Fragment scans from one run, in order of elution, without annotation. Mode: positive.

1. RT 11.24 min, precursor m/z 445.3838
[107.9691,512]
[115.0704,628]
[169.0459,581]
[183.0718,640]
[191.0694,593]
[207.1447,570]
[219.0709,535]
[219.0974,686]
[219.1357,523]
[231.1023,512]
[237.1092,546]
[247.1619,546]
[251.1191,570]
[261.1893,605]
[289.2398,500]
[337.1187,523]
[350.8056,570]
[360.2729,500]
[371.0371,628]
[377.2006,523]
[377.6723,616]
[386.2885,558]
[399.2317,698]
[431.2118,523]
[443.2590,872]
[443.2747,535]
[443.2876,1000]
[443.3497,988]

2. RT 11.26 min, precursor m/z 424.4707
[95.8781,667]
[121.1003,529]
[127.1110,563]
[130.1584,552]
[137.0574,563]
[139.0710,506]
[141.0899,563]
[165.1383,517]
[172.1667,1000]
[188.9218,517]
[195.0772,540]
[200.1953,517]
[209.0690,552]
[213.1146,506]
[214.2144,517]
[221.0379,529]
[228.2343,920]
[233.1453,517]
[237.1180,690]
[254.1390,529]
[256.2598,495]
[277.1332,495]
[312.3369,495]
[315.0758,563]
[338.3706,506]
[399.3266,678]
[422.2022,621]
[422.2472,517]

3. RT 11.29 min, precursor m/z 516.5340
[106.9524,744]
[121.0983,532]
[123.0400,457]
[128.9489,511]
[139.1135,511]
[158.9652,575]
[159.1248,543]
[164.0839,564]
[174.9361,500]
[180.9860,511]
[209.9798,532]
[217.0937,479]
[261.1100,489]
[273.1159,489]
[321.1752,543]
[361.2623,543]
[361.3062,468]
[362.2390,500]
[387.3785,457]
[405.1793,511]
[417.2267,532]
[431.3459,468]
[445.5277,489]
[449.2746,830]
[458.3780,489]
[458.4078,734]
[514.4229,1000]
[514.8931,511]

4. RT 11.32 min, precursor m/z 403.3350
[95.0554,672]
[121.0827,703]
[134.0934,719]
[135.0030,735]
[138.0776,797]
[139.1039,719]
[191.1359,641]
[202.9783,672]
[213.0448,750]
[217.0522,656]
[218.1621,719]
[223.0954,672]
[236.1453,719]
[255.1517,750]
[260.1680,797]
[271.1454,656]
[275.1256,641]
[315.2206,656]
[317.2355,688]
[331.2032,735]
[334.1982,641]
[344.2612,672]
[345.2049,750]
[357.2327,688]
[361.2352,766]
[384.9176,688]
[401.2696,1000]
[401.3049,953]

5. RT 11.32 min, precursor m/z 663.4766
[105.0730,280]
[151.1525,405]
[175.9577,262]
[193.1665,286]
[195.1356,280]
[225.1881,292]
[226.9473,1000]
[301.1196,280]
[325.0656,315]
[335.1855,274]
[353.0393,274]
[419.2612,298]
[449.3202,303]
[477.3551,292]
[489.2857,303]
[495.2646,458]
[502.0698,298]
[516.4967,268]
[522.5959,268]
[551.3284,411]
[552.3467,399]
[602.4841,274]
[607.3834,458]
[608.3859,322]
[660.5779,464]
[661.3965,488]
[661.4673,560]
[661.5349,333]

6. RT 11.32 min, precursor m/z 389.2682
[123.0356,316]
[123.0786,612]
[149.0248,324]
[153.1216,309]
[178.9874,309]
[189.0479,288]
[192.8378,316]
[203.1063,288]
[212.1137,324]
[219.1367,309]
[221.1139,331]
[229.2146,367]
[237.0887,316]
[246.1096,345]
[261.1679,396]
[283.1567,525]
[293.1367,309]
[301.1375,309]
[305.2339,374]
[317.1713,288]
[321.2394,288]
[328.7817,288]
[333.2285,309]
[341.2036,288]
[372.1898,374]
[387.1767,489]
[387.2097,734]
[387.2386,1000]

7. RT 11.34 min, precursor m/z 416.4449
[52.0537,455]
[59.0019,589]
[121.1027,1000]
[127.0349,489]
[148.1094,578]
[151.1429,455]
[171.1362,455]
[184.9815,566]
[202.1317,478]
[211.0917,533]
[217.0849,467]
[221.1093,444]
[233.0758,444]
[235.1436,511]
[237.1470,489]
[245.1550,444]
[263.1660,555]
[269.1732,522]
[299.1788,478]
[315.1939,455]
[331.2911,478]
[357.2569,500]
[358.1971,778]
[359.1884,677]
[359.2205,467]
[359.2654,489]
[361.2257,511]
[402.2320,511]

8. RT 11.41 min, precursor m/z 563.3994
[90.9773,90]
[158.9639,376]
[166.0616,63]
[193.0906,72]
[226.2544,66]
[226.9512,1000]
[227.1115,63]
[234.0871,78]
[250.1524,97]
[256.3127,70]
[269.3055,72]
[284.2950,101]
[305.2044,63]
[319.2305,84]
[331.2787,63]
[337.1697,66]
[377.2625,73]
[389.2596,75]
[391.2343,75]
[427.2838,85]
[497.3220,65]
[510.5712,119]
[511.5596,70]
[515.3091,75]
[560.4313,137]
[560.5153,91]
[561.3604,164]
[561.4249,176]

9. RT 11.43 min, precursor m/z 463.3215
[119.0833,333]
[123.0394,544]
[125.0266,327]
[139.0741,327]
[215.0961,327]
[227.9485,327]
[242.2817,415]
[249.1925,306]
[256.2674,313]
[259.1238,320]
[265.8731,435]
[275.1667,299]
[277.1397,361]
[279.1628,347]
[293.1310,422]
[318.7731,354]
[318.9117,320]
[352.1778,320]
[401.2747,340]
[402.2334,347]
[403.2464,320]
[403.3253,320]
[419.2430,333]
[430.3517,327]
[460.3651,435]
[461.2762,1000]
[461.3408,674]
[461.8078,401]

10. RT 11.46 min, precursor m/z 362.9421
[77.1121,87]
[125.1067,82]
[141.0929,91]
[142.1659,87]
[158.9621,549]
[162.1245,86]
[175.1094,75]
[184.8900,87]
[193.0434,98]
[226.9462,456]
[235.0985,73]
[235.1260,98]
[246.9791,82]
[249.1798,82]
[250.1894,77]
[251.1158,124]
[277.1643,84]
[293.0997,75]
[295.1346,87]
[302.1893,79]
[303.1900,135]
[305.1488,80]
[315.1585,100]
[319.2159,87]
[334.1930,89]
[360.3485,75]
[361.1653,112]
[361.2691,1000]

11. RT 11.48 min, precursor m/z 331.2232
[109.0977,1000]
[114.0719,785]
[115.0860,631]
[123.0336,585]
[123.0711,738]
[126.1639,92]
[137.0579,508]
[153.0923,646]
[159.0347,585]
[179.0609,538]
[184.1111,846]
[191.0732,492]
[215.1278,538]
[219.1046,631]
[225.1291,508]
[245.1211,477]
[273.1821,646]
[275.1661,738]
[277.7010,246]
[285.1568,477]
[289.1806,646]
[301.1379,554]
[312.1935,277]
[313.2106,154]
[323.0869,92]
[329.0818,415]
[329.1860,723]

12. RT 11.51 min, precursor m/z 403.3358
[91.9821,506]
[99.0459,604]
[107.9947,406]
[120.0801,461]
[170.0864,451]
[179.0638,429]
[181.0857,538]
[191.0598,451]
[195.0948,516]
[219.1020,439]
[263.1087,418]
[263.1628,538]
[273.1891,418]
[283.2614,418]
[287.1610,473]
[304.1821,451]
[315.1887,527]
[329.1979,571]
[331.2168,1000]
[332.2159,429]
[334.9867,473]
[343.2592,516]
[345.2373,725]
[348.2258,582]
[349.1921,439]
[387.1682,527]
[401.3000,494]
[401.3316,418]

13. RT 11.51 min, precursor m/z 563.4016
[101.0546,87]
[123.0404,96]
[130.1613,94]
[158.9617,394]
[163.0687,91]
[211.0142,114]
[219.1668,87]
[226.9514,1000]
[233.1130,89]
[267.0882,100]
[277.1710,142]
[294.9397,91]
[298.3094,96]
[336.2155,89]
[347.2682,110]
[359.0688,91]
[363.2068,100]
[410.4407,120]
[419.2144,91]
[420.8787,94]
[510.5589,116]
[547.9541,96]
[560.4885,114]
[561.3317,195]
[561.3778,350]
[561.4014,331]
[561.4141,230]
[561.8649,108]

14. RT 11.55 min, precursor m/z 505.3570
[123.0416,442]
[125.0975,311]
[192.1035,341]
[203.1066,311]
[233.1103,333]
[249.0631,319]
[256.2637,333]
[279.0259,370]
[291.1266,427]
[291.2242,311]
[292.1871,362]
[294.1876,333]
[305.1334,311]
[320.1918,319]
[345.2342,341]
[349.1208,311]
[365.2041,362]
[375.3571,311]
[403.2430,355]
[415.3930,370]
[437.2779,319]
[443.3449,311]
[457.1436,333]
[485.2978,478]
[502.4573,507]
[503.2783,732]
[503.3453,913]
[503.4056,1000]

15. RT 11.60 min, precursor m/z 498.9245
[157.1455,85]
[158.9643,339]
[165.1186,88]
[195.0948,80]
[198.9614,80]
[226.9529,1000]
[239.1380,78]
[239.2365,76]
[362.9167,94]
[362.9407,72]
[383.3240,71]
[395.1987,87]
[399.3563,76]
[429.9016,81]
[431.2852,94]
[442.8151,74]
[467.3890,97]
[478.5348,72]
[483.3976,76]
[493.2895,85]
[495.5575,189]
[495.6042,78]
[496.2114,81]
[496.3386,147]
[496.4464,81]
[496.5467,640]
[496.8356,168]
[497.2387,92]

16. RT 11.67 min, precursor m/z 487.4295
[123.1195,511]
[149.9438,500]
[164.1144,545]
[183.1021,636]
[191.1830,534]
[193.1972,523]
[209.0808,511]
[219.0276,511]
[221.1122,523]
[222.0484,534]
[230.9202,511]
[283.1667,523]
[287.1394,545]
[289.1429,613]
[307.1388,580]
[331.1862,705]
[331.2930,602]
[348.2246,557]
[417.2092,511]
[417.2510,602]
[428.2016,545]
[430.3377,886]
[433.2577,523]
[467.2756,602]
[484.2903,591]
[485.2979,830]
[485.3406,1000]
[485.3933,523]

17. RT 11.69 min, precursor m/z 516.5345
[108.0811,553]
[123.0443,753]
[158.9618,683]
[171.0995,635]
[174.9428,624]
[175.9541,565]
[179.1403,565]
[187.1124,565]
[201.1225,683]
[226.9570,941]
[237.1865,612]
[289.1527,588]
[303.0778,588]
[304.1842,565]
[305.1813,541]
[319.1661,671]
[335.2184,541]
[427.3161,553]
[428.3576,659]
[447.2302,718]
[459.3384,741]
[485.2439,612]
[513.3655,765]
[513.8181,553]
[514.2760,576]
[514.3042,1000]
[514.3997,800]
[514.5326,706]

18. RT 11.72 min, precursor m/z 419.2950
[139.0762,360]
[140.0402,439]
[142.0565,377]
[147.0409,439]
[192.0815,439]
[193.0893,439]
[205.0828,403]
[207.1775,342]
[217.0677,377]
[226.9670,430]
[235.1226,351]
[245.1156,377]
[277.1811,439]
[278.1456,377]
[317.2037,351]
[333.1309,412]
[345.1937,377]
[350.1891,412]
[350.2338,369]
[351.2341,360]
[359.2453,579]
[361.1999,351]
[401.3031,351]
[402.1608,351]
[403.2512,447]
[403.3071,351]
[417.2495,982]
[417.3001,1000]

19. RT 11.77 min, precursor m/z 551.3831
[123.0403,442]
[137.0556,510]
[205.0487,442]
[215.1307,452]
[226.9408,760]
[235.1257,615]
[255.2858,490]
[266.2785,442]
[268.3044,750]
[282.3140,827]
[293.1338,433]
[295.1581,461]
[346.3077,433]
[365.2514,519]
[381.2610,452]
[435.2909,452]
[451.2519,510]
[464.5093,577]
[485.3534,442]
[489.3491,481]
[492.3388,471]
[492.5491,1000]
[493.2578,433]
[493.5475,731]
[548.3760,481]
[548.5961,442]
[549.3144,683]
[549.3433,500]

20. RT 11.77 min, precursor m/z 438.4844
[96.9180,608]
[102.0996,568]
[123.0402,635]
[133.9256,662]
[141.0880,595]
[148.0661,568]
[155.1035,595]
[186.1837,1000]
[214.2165,973]
[215.2242,676]
[217.0530,608]
[217.1205,595]
[236.1370,608]
[240.2779,541]
[242.2441,622]
[263.1374,635]
[278.1224,635]
[301.1898,581]
[305.1281,608]
[319.2524,595]
[320.1635,635]
[322.1646,689]
[339.1337,554]
[369.1891,568]
[371.1620,662]
[379.1265,568]
[418.4276,635]
[436.2690,689]

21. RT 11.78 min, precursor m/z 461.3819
[99.0811,423]
[113.0534,548]
[123.0429,933]
[124.0464,433]
[161.0889,510]
[171.0630,433]
[189.0777,491]
[223.0844,414]
[235.1249,664]
[246.0935,423]
[247.1689,452]
[249.1787,904]
[291.2215,443]
[298.3526,414]
[335.2511,433]
[345.2036,567]
[349.1996,443]
[373.2305,664]
[377.1474,471]
[386.3482,462]
[390.2428,452]
[394.2478,510]
[400.3175,423]
[401.3076,692]
[459.2729,712]
[459.3296,635]
[459.3593,1000]
[459.4163,702]

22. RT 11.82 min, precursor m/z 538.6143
[109.1005,789]
[123.0373,413]
[124.0461,404]
[187.1390,404]
[200.9509,422]
[207.0645,431]
[238.0478,395]
[277.1324,688]
[284.2929,917]
[286.3124,431]
[292.2296,468]
[300.9116,587]
[323.2530,486]
[351.1837,449]
[353.2739,404]
[381.8456,514]
[389.2946,459]
[401.1292,468]
[446.2906,431]
[492.5425,449]
[493.3520,431]
[494.1082,449]
[495.3141,486]
[520.5471,569]
[535.1892,440]
[536.3214,789]
[536.3732,459]
[536.5778,1000]

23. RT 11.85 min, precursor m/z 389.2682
[94.0824,592]
[107.0475,437]
[111.0630,408]
[115.0714,408]
[123.0471,388]
[123.0803,369]
[125.0200,427]
[135.1264,534]
[165.0471,699]
[177.0965,476]
[193.0902,417]
[248.1067,369]
[253.1546,554]
[271.1011,388]
[277.1371,476]
[291.1817,495]
[293.1243,427]
[313.1902,427]
[317.1477,524]
[327.1835,427]
[329.2428,437]
[330.1414,476]
[331.1782,408]
[333.1932,592]
[358.9221,398]
[387.2383,1000]
[387.2764,466]
[387.7052,369]

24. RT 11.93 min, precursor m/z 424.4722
[115.0777,476]
[122.0644,369]
[123.0449,369]
[123.1155,379]
[127.1116,379]
[137.0558,388]
[158.9570,369]
[165.0880,418]
[172.1682,1000]
[173.1734,398]
[193.1122,437]
[223.0976,456]
[237.1478,612]
[250.1171,388]
[253.1544,486]
[265.1304,398]
[268.3029,408]
[291.1136,466]
[291.1748,388]
[291.2291,369]
[295.1483,388]
[308.2188,418]
[332.3872,388]
[335.1544,379]
[351.2148,379]
[353.1758,408]
[359.1935,427]
[393.2111,379]

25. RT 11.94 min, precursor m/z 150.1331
[99.0717,239]
[105.0470,188]
[118.0452,223]
[119.0616,228]
[120.0831,462]
[120.1064,183]
[121.0900,442]
[123.0868,193]
[133.0797,457]
[134.0941,183]
[135.1019,1000]
[135.9698,112]
[136.1021,142]

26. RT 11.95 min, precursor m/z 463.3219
[122.0488,262]
[137.0571,279]
[156.0793,279]
[179.1063,344]
[195.0571,251]
[223.1209,240]
[226.9577,235]
[251.1237,251]
[274.1899,290]
[286.0282,284]
[289.2485,240]
[291.2300,246]
[307.1920,284]
[315.0876,235]
[321.1260,284]
[325.1690,240]
[335.1468,240]
[350.1558,257]
[371.2581,235]
[387.2423,262]
[389.2496,246]
[393.2190,279]
[401.2675,339]
[403.3248,279]
[460.3162,257]
[461.2275,437]
[461.2692,1000]
[461.3361,426]

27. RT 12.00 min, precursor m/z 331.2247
[121.0980,402]
[137.0923,378]
[149.1330,317]
[165.0435,476]
[184.1212,317]
[187.0686,219]
[189.1241,317]
[203.1342,585]
[207.0878,378]
[212.1451,646]
[216.1119,354]
[229.1086,414]
[273.1021,329]
[291.1086,134]
[301.1333,658]
[329.1887,1000]

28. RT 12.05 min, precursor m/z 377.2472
[46.0579,328]
[70.0973,312]
[123.0863,368]
[123.1282,376]
[168.0464,416]
[175.0350,368]
[181.0769,352]
[193.0847,632]
[195.0884,320]
[205.0794,376]
[220.1127,384]
[226.9389,352]
[231.0199,296]
[240.1785,528]
[251.1324,336]
[251.1589,336]
[262.1656,336]
[265.1389,392]
[290.2097,384]
[291.1530,344]
[309.1650,344]
[317.1721,304]
[317.2099,384]
[319.1856,488]
[331.2002,320]
[375.1971,320]
[375.2289,1000]
[375.2945,384]

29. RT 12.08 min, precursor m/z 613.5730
[107.0099,314]
[158.9615,267]
[176.0450,279]
[225.1555,360]
[226.9496,262]
[233.1060,262]
[282.3137,273]
[312.1822,273]
[321.2000,558]
[339.0559,297]
[343.2173,355]
[351.1685,273]
[373.2270,331]
[387.3273,308]
[389.1852,262]
[401.2967,308]
[413.2558,285]
[479.2301,297]
[479.3085,262]
[515.4914,302]
[543.4267,302]
[582.3856,285]
[607.8168,267]
[610.3623,297]
[611.4267,384]
[611.5035,669]
[611.5351,1000]
[611.7734,320]

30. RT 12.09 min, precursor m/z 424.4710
[62.9112,169]
[95.0829,190]
[107.9656,137]
[135.0798,151]
[138.1388,141]
[139.1137,148]
[161.0667,148]
[172.1692,1000]
[173.1689,292]
[177.1642,162]
[186.1837,317]
[200.2065,430]
[201.2013,317]
[211.0919,211]
[217.0500,144]
[228.2324,412]
[229.2300,151]
[244.0752,141]
[256.2828,166]
[278.1057,151]
[289.1366,158]
[296.3323,278]
[350.1927,144]
[352.1770,148]
[354.1370,141]
[406.4188,141]
[421.2700,158]
[421.2967,141]

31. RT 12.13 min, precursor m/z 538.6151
[75.0616,451]
[115.0647,338]
[123.1153,373]
[158.9669,331]
[162.0685,324]
[224.0999,317]
[256.2582,521]
[258.2717,310]
[265.1201,345]
[265.1662,338]
[282.3033,331]
[284.2917,627]
[285.2931,317]
[295.1375,324]
[307.1463,352]
[309.1833,345]
[365.1935,310]
[368.3832,352]
[391.1803,317]
[424.4542,711]
[442.2993,338]
[473.4102,521]
[476.5029,345]
[495.2617,380]
[509.3267,324]
[535.3804,317]
[536.5768,1000]
[536.6070,732]

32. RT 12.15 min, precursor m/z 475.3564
[116.0545,438]
[123.0831,919]
[172.1160,625]
[193.0888,464]
[200.9556,536]
[204.0001,464]
[205.0818,420]
[209.1176,438]
[245.2103,464]
[275.0789,589]
[289.0973,455]
[334.9882,428]
[345.1920,634]
[356.9162,473]
[361.2937,527]
[371.2752,447]
[387.3234,518]
[389.2991,428]
[391.0289,527]
[403.3131,723]
[457.3114,438]
[460.3601,438]
[473.2657,875]
[473.3149,1000]
[473.3676,732]
[473.3983,447]
[473.4040,536]
[475.3516,616]

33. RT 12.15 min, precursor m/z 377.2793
[107.0838,213]
[121.0607,183]
[123.0352,234]
[139.0379,188]
[158.9617,234]
[178.0653,193]
[191.1246,188]
[193.0919,234]
[205.0847,239]
[207.1363,244]
[217.1282,213]
[234.1275,315]
[248.0986,183]
[249.1154,274]
[249.1783,208]
[264.1637,411]
[309.1678,178]
[315.1954,183]
[317.1738,213]
[317.2234,178]
[319.1805,391]
[330.2258,239]
[359.2325,228]
[374.9583,198]
[375.1510,188]
[375.1656,183]
[375.2472,1000]
[375.3186,371]

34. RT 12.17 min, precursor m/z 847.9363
[182.2008,46]
[226.9505,42]
[227.9595,39]
[247.1220,35]
[275.1786,39]
[323.3329,44]
[339.1730,35]
[346.7587,41]
[377.1862,44]
[420.9095,43]
[424.4494,1000]
[425.4526,278]
[426.4561,38]
[430.9114,68]
[438.2971,36]
[494.5746,65]
[507.1540,35]
[522.5481,35]
[522.5944,145]
[523.6000,99]
[529.4096,43]
[553.3322,43]
[620.4483,39]
[621.4006,47]
[658.6022,38]
[843.7082,40]
[845.5889,40]
[845.6831,53]

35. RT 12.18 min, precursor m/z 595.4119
[123.1194,598]
[184.2025,489]
[186.1200,533]
[193.0781,511]
[263.0914,522]
[266.2062,478]
[271.2799,598]
[273.1847,663]
[279.1948,576]
[282.3109,1000]
[310.1457,511]
[324.1888,478]
[334.1407,533]
[348.9786,478]
[359.2936,500]
[375.1210,478]
[391.2751,511]
[403.3020,544]
[427.3548,500]
[473.1189,533]
[519.3507,478]
[519.8679,489]
[538.3498,478]
[539.5096,478]
[539.5916,870]
[592.2687,729]
[593.3632,587]
[593.4245,554]

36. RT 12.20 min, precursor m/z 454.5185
[109.1036,137]
[123.0376,164]
[125.0949,113]
[156.1383,121]
[178.1320,151]
[183.1099,113]
[203.1400,124]
[211.1260,140]
[226.2485,242]
[228.2336,134]
[230.2429,212]
[253.1404,116]
[254.2888,290]
[255.2857,151]
[256.1164,132]
[258.2789,137]
[295.1605,134]
[317.1247,129]
[319.1482,129]
[319.2584,110]
[338.3120,129]
[398.2931,116]
[407.2646,110]
[436.4871,231]
[437.4981,271]
[440.3703,145]
[452.4804,1000]
[452.5303,124]

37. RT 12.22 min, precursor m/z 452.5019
[102.0955,505]
[178.9889,505]
[182.1851,693]
[188.0615,495]
[200.1897,485]
[200.2151,456]
[207.0513,465]
[210.0781,475]
[226.2489,822]
[228.2345,951]
[229.8541,475]
[242.2791,713]
[254.2850,1000]
[256.2617,753]
[271.1232,495]
[275.1627,554]
[284.3040,554]
[291.1605,495]
[299.1068,505]
[306.2191,465]
[315.1837,505]
[333.2143,475]
[336.1455,554]
[336.2258,535]
[380.1268,456]
[389.2262,475]
[437.4764,574]
[450.2969,465]

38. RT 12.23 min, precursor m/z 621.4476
[133.0770,324]
[147.9957,379]
[186.1285,427]
[203.1775,310]
[216.9219,752]
[217.0353,331]
[226.9528,586]
[265.0293,386]
[280.1274,303]
[282.3094,317]
[299.9715,345]
[342.2231,303]
[349.1728,331]
[352.9131,296]
[353.1637,338]
[353.2161,310]
[359.2944,352]
[365.2192,559]
[409.2726,400]
[419.3015,317]
[457.4202,296]
[483.1560,352]
[487.4046,303]
[520.5823,448]
[557.3813,310]
[618.4495,386]
[619.3995,1000]
[619.4695,476]

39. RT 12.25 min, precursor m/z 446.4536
[98.0958,613]
[107.9675,653]
[123.0376,640]
[149.0591,587]
[173.0199,613]
[173.0801,627]
[175.0048,587]
[193.0437,587]
[221.1226,587]
[233.1898,587]
[235.1281,680]
[236.0984,640]
[243.9615,680]
[247.9915,693]
[259.0211,627]
[265.1022,613]
[317.1062,587]
[338.2234,707]
[345.2790,1000]
[348.2308,600]
[354.7535,734]
[384.2898,667]
[387.2830,734]
[388.2552,827]
[389.2537,587]
[407.3445,600]
[423.4567,627]
[427.1756,640]

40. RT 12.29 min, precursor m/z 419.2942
[105.0690,377]
[123.1194,386]
[135.0841,728]
[138.0918,430]
[148.0899,377]
[148.9291,395]
[153.0501,447]
[180.9779,438]
[182.1149,438]
[199.1151,386]
[207.1358,631]
[209.1469,438]
[220.1482,473]
[235.1284,403]
[236.0966,403]
[246.1187,386]
[251.1590,386]
[261.1098,430]
[279.1997,421]
[289.2116,395]
[296.1122,412]
[311.1737,482]
[320.2126,701]
[361.2301,395]
[402.2436,438]
[417.1878,1000]
[417.2729,693]
[417.2933,693]

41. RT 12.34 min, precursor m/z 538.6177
[158.9656,413]
[191.1769,495]
[207.0934,440]
[242.2863,413]
[254.2852,716]
[256.2638,752]
[257.2672,523]
[266.2967,413]
[267.1093,422]
[270.9583,477]
[282.2723,468]
[282.3109,578]
[282.9013,431]
[284.2921,1000]
[305.1842,440]
[345.2142,440]
[408.0960,413]
[409.2145,422]
[475.2442,495]
[477.3311,431]
[483.3957,422]
[495.2576,991]
[499.2634,422]
[506.4044,422]
[520.5702,569]
[535.4065,587]
[535.5869,725]
[536.5850,954]

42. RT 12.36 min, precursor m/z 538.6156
[145.1021,544]
[158.9661,566]
[177.1272,555]
[180.9810,500]
[192.0153,489]
[203.1066,489]
[226.9498,700]
[251.1281,689]
[257.2843,489]
[257.3227,511]
[258.2718,611]
[263.1308,489]
[271.3266,522]
[272.1009,533]
[275.0505,566]
[282.3119,500]
[283.3145,522]
[284.2939,522]
[305.1473,566]
[325.0647,566]
[326.1673,489]
[359.2719,589]
[369.2242,544]
[375.3474,555]
[402.1567,544]
[425.1517,533]
[495.2527,544]
[536.6127,1000]

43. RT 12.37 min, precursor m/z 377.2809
[125.0263,134]
[127.0418,204]
[158.9594,144]
[162.0914,115]
[220.1015,137]
[221.0474,134]
[223.0851,134]
[224.0940,115]
[235.1256,169]
[237.1473,169]
[241.8353,118]
[242.8392,121]
[250.1103,141]
[258.1439,118]
[275.1760,125]
[305.2065,115]
[315.1934,121]
[315.2640,125]
[317.1662,176]
[317.2143,115]
[320.1776,227]
[321.1411,208]
[321.1899,141]
[321.2184,121]
[331.2554,115]
[344.2402,112]
[375.1783,176]
[375.2403,1000]

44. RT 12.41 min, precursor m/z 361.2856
[90.9953,363]
[105.0707,371]
[120.9839,363]
[123.0351,347]
[123.0506,323]
[137.0548,395]
[152.1030,298]
[158.9664,1000]
[159.9664,452]
[191.0969,339]
[219.0474,355]
[222.1247,347]
[225.1129,331]
[226.9532,298]
[237.1031,339]
[237.1307,339]
[249.1027,331]
[271.1339,331]
[277.1359,355]
[289.1316,298]
[291.1590,339]
[293.1389,339]
[298.1182,339]
[301.2088,331]
[303.1809,427]
[305.1631,355]
[314.2030,323]
[359.1937,339]

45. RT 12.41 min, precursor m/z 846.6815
[186.1249,139]
[226.9537,226]
[231.1796,128]
[237.0632,162]
[242.9135,159]
[275.1943,119]
[286.9393,130]
[345.1732,128]
[352.8867,119]
[362.9293,220]
[392.2773,125]
[409.2745,133]
[411.2257,156]
[425.2109,122]
[430.9035,200]
[446.8923,148]
[463.3026,122]
[464.2241,125]
[488.2769,145]
[507.1253,130]
[509.3105,136]
[510.9198,159]
[522.5959,1000]
[523.5959,293]
[524.5853,183]
[590.4047,136]
[595.5994,119]
[798.4547,128]

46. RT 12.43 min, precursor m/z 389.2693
[82.0436,585]
[103.9539,436]
[123.0425,436]
[184.9759,458]
[187.0444,606]
[191.0617,500]
[193.1058,521]
[203.2480,489]
[224.2841,724]
[233.1454,436]
[236.0323,468]
[245.1174,436]
[251.1243,777]
[283.1507,500]
[291.8259,575]
[294.1972,500]
[315.1961,468]
[321.2390,468]
[322.2065,489]
[331.2074,500]
[333.1532,500]
[333.2027,1000]
[344.2356,500]
[371.2377,447]
[374.3274,489]
[387.1955,819]
[387.2380,532]
[387.2814,692]

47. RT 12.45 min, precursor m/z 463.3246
[121.1069,294]
[125.0260,378]
[171.0605,435]
[181.0823,316]
[189.0888,299]
[193.0881,282]
[198.0464,260]
[202.0891,373]
[205.1177,407]
[221.1203,282]
[235.1403,271]
[249.1066,294]
[251.1282,277]
[252.1188,277]
[259.1323,299]
[321.2747,266]
[340.3434,271]
[345.1669,282]
[351.1759,525]
[373.2161,277]
[375.1750,271]
[405.2470,266]
[416.3039,299]
[417.3401,271]
[431.2917,282]
[460.3953,299]
[461.2647,1000]
[461.3346,909]

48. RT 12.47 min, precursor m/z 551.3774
[123.1106,351]
[125.1284,324]
[205.1393,324]
[226.2542,530]
[226.9576,364]
[235.1327,444]
[251.1337,351]
[254.2822,775]
[255.2572,344]
[256.2695,656]
[261.0518,331]
[282.3125,437]
[305.0597,397]
[352.8002,338]
[377.2520,364]
[431.2958,411]
[464.5263,404]
[492.5401,702]
[502.2976,417]
[509.3210,417]
[513.8182,424]
[530.5369,397]
[548.4036,430]
[548.4349,391]
[548.5812,530]
[548.6174,695]
[549.3486,1000]
[549.8544,351]

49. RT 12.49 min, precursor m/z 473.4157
[130.1520,272]
[133.0908,260]
[135.0000,461]
[163.1295,314]
[172.1172,1000]
[177.1060,296]
[203.0641,296]
[203.1379,296]
[205.0442,278]
[247.2041,249]
[258.2782,296]
[263.1277,355]
[266.1453,243]
[276.1542,260]
[303.1931,249]
[319.1813,349]
[329.2733,243]
[377.1487,254]
[382.2604,249]
[387.3372,456]
[402.3125,325]
[403.3177,432]
[407.2461,260]
[415.2076,254]
[429.2780,249]
[440.3217,337]
[470.2284,249]
[471.3401,598]

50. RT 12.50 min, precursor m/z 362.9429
[96.1048,87]
[123.0803,94]
[135.0015,91]
[157.0982,83]
[158.9633,1000]
[177.0879,92]
[205.1232,87]
[207.1378,85]
[208.1043,85]
[226.9481,181]
[227.9606,164]
[229.0136,83]
[233.1169,85]
[246.1855,87]
[254.2578,94]
[263.1735,98]
[271.1563,85]
[276.2375,102]
[287.1271,91]
[293.2436,96]
[295.1094,92]
[299.1593,112]
[305.2187,119]
[320.1914,110]
[360.7722,85]
[361.1835,160]
[361.2265,869]
[361.2716,688]

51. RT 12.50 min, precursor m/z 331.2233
[111.0442,437]
[123.0781,1000]
[130.0661,425]
[131.9638,598]
[135.0847,448]
[137.0955,552]
[155.0667,253]
[156.0845,402]
[166.0613,575]
[185.1203,483]
[191.1370,506]
[205.0577,448]
[205.1061,333]
[221.1190,437]
[225.1297,621]
[230.2563,621]
[240.2599,172]
[265.1575,506]
[273.1828,460]
[274.0981,333]
[274.1574,299]
[315.1942,471]
[328.3104,322]
[329.1909,368]
[329.2162,425]

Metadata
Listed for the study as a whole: Acropora, Porites
Acquired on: maXis
Setting: Starbuck island
Method: maXis qTOF positive mode
Extract: 70% methanol
Transect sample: B
Material: coral or algae tissue disc
Data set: Southern Line Islands Coral Interactions metabolome
